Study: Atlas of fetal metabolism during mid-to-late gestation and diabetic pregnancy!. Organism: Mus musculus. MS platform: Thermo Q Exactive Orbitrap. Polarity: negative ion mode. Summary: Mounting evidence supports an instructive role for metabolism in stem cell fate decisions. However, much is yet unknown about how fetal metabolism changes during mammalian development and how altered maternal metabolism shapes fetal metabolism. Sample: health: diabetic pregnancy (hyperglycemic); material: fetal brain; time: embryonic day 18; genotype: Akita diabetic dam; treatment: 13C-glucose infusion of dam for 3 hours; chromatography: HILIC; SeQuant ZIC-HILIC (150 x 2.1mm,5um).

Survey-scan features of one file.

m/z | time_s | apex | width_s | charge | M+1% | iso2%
429.1009 | 468 | 7.8e4 | 14 | - | - | -
341.0800 | 468 | 7.5e4 | 14 | - | - | -
192.0680 | 468 | 7.1e4 | 17 | - | - | -
271.0584 | 468 | 6.6e4 | 14 | - | - | -
289.0570 | 468 | 5.7e4 | 18 | - | - | -
362.1022 | 468 | 5.4e4 | 12 | - | - | -
475.1428 | 468 | 5.1e4 | 17 | - | - | -
144.0646 | 468 | 4.6e4 | 11 | - | - | -
146.0317 | 468 | 4.4e4 | 21 | - | - | -
236.0286 | 468 | 4.0e4 | 17 | - | - | -
305.0421 | 468 | 3.1e4 | 20 | - | - | -
146.0496 | 471 | 2.0e5 | 17 | - | - | -
147.0406 | 471 | 2.0e5 | 17 | - | - | -
469.1224 | 471 | 1.2e5 | 17 | 1 | 39 | -
133.0501 | 471 | 1.2e5 | 240 | - | - | -
361.0989 | 471 | 9.6e4 | 17 | - | - | -
146.0677 | 471 | 9.4e4 | 12 | - | - | -
146.0357 | 471 | 9.2e4 | 20 | - | - | -
204.0495 | 471 | 7.0e4 | 14 | - | - | -
72.0073 | 471 | 4.3e4 | 30 | - | - | -
292.0653 | 471 | 3.7e4 | 23 | - | - | -
290.0607 | 471 | 3.2e4 | 20 | - | - | -
191.0451 | 471 | 3.2e4 | 17 | - | - | -
184.9861 | 471 | 3.0e4 | 126 | - | - | -
228.0620 | 474 | 2.0e5 | 21 | - | - | -
168.0259 | 474 | 1.5e5 | 24 | - | - | -
98.9719 | 474 | 1.5e5 | 18 | - | - | -
96.9707 | 474 | 1.1e5 | 15 | - | - | -
132.0467 | 474 | 1.0e5 | 12 | - | - | -
169.0290 | 474 | 8.7e4 | 30 | - | - | -
182.9340 | 474 | 8.6e4 | 85 | - | - | -
548.1865 | 474 | 7.5e4 | 12 | - | - | -
245.0545 | 474 | 6.0e4 | 21 | - | - | -
136.0403 | 474 | 5.6e4 | 24 | - | - | -
423.0267 | 474 | 5.0e4 | 24 | - | - | -
157.0851 | 474 | 4.4e4 | 79 | - | - | -
454.1231 | 474 | 4.3e4 | 15 | - | - | -
106.0674 | 474 | 4.2e4 | 21 | - | - | -
84.0436 | 474 | 3.8e4 | 18 | - | - | -
96.9804 | 474 | 3.7e4 | 18 | - | - | -
167.0329 | 474 | 3.6e4 | 18 | - | - | -
317.0853 | 474 | 3.6e4 | 12 | - | - | -
166.0202 | 474 | 3.3e4 | 82 | - | - | -
146.0504 | 477 | 1.7e5 | 15 | - | - | -
96.9569 | 477 | 1.7e5 | 24 | - | - | -
148.0443 | 477 | 1.6e5 | 21 | - | - | -
294.0489 | 477 | 1.4e5 | 18 | - | - | -
154.0251 | 477 | 1.4e5 | 21 | - | - | -
96.9710 | 477 | 1.2e5 | 15 | - | - | -
226.0463 | 477 | 1.0e5 | 21 | - | - | -
146.0513 | 477 | 7.3e4 | 29 | - | - | -
242.0776 | 477 | 7.0e4 | 24 | - | - | -
308.0602 | 477 | 6.8e4 | 21 | - | - | -
170.0323 | 477 | 6.7e4 | 30 | - | - | -
180.9501 | 477 | 6.3e4 | 27 | - | - | -
247.0914 | 477 | 6.2e4 | 24 | - | - | -
250.0912 | 477 | 6.2e4 | 21 | - | - | -
148.0586 | 477 | 5.8e4 | 24 | - | - | -
182.0293 | 477 | 5.2e4 | 15 | - | - | -
478.1674 | 477 | 5.0e4 | 12 | - | - | -
661.2321 | 477 | 4.4e4 | 12 | - | - | -
220.1448 | 477 | 3.7e4 | 23 | - | - | -
118.9494 | 477 | 3.1e4 | 16 | - | - | -
146.0261 | 480 | 1.8e5 | 16 | - | - | -
96.9789 | 480 | 1.6e5 | 16 | - | - | -
343.0882 | 480 | 1.2e5 | 21 | - | - | -
244.0193 | 480 | 1.1e5 | 21 | - | - | -
89.0419 | 480 | 5.6e4 | 25 | - | - | -
146.0188 | 480 | 4.6e4 | 18 | - | - | -
482.1174 | 480 | 3.4e4 | 18 | - | - | -
217.0810 | 480 | 3.2e4 | 30 | - | - | -
96.9422 | 480 | 2.9e4 | 24 | - | - | -
130.0328 | 480 | 2.6e4 | 16 | - | - | -
299.0529 | 480 | 2.4e4 | 13 | - | - | -
357.1521 | 483 | 8.3e4 | 18 | - | - | -
182.9534 | 483 | 6.8e4 | 76 | - | - | -
267.0702 | 483 | 4.7e4 | 27 | - | - | -
572.1577 | 483 | 4.2e4 | 18 | - | - | -
142.0488 | 483 | 4.0e4 | 64 | - | - | -
389.0935 | 483 | 3.9e4 | 18 | - | - | -
184.9312 | 483 | 3.3e4 | 123 | - | - | -
392.0936 | 483 | 2.8e4 | 28 | - | - | -
96.9825 | 483 | 2.0e4 | 28 | - | - | -
315.0935 | 486 | 2.1e5 | 19 | 1 | 31 | 22
532.1508 | 486 | 1.5e5 | 16 | - | - | -
132.0228 | 486 | 8.1e4 | 15 | - | - | -
132.0329 | 486 | 7.3e4 | 19 | - | - | -
382.0975 | 486 | 5.0e4 | 22 | - | - | -
664.1852 | 486 | 4.2e4 | 12 | - | - | -
324.0547 | 486 | 3.6e4 | 25 | - | - | -
673.2046 | 486 | 3.6e4 | 12 | - | - | -
128.0697 | 486 | 3.0e4 | 53 | - | - | -
117.0083 | 486 | 2.9e4 | 16 | - | - | -
132.0202 | 486 | 2.6e4 | 16 | - | - | -
135.0429 | 486 | 2.6e4 | 59 | - | - | -
196.0204 | 489 | 1.5e5 | 22 | - | - | -
371.0679 | 489 | 1.4e5 | 13 | - | - | -
397.1265 | 489 | 7.4e4 | 25 | - | - | -
283.0961 | 489 | 6.5e4 | 22 | - | - | -
374.0829 | 489 | 4.6e4 | 28 | - | - | -
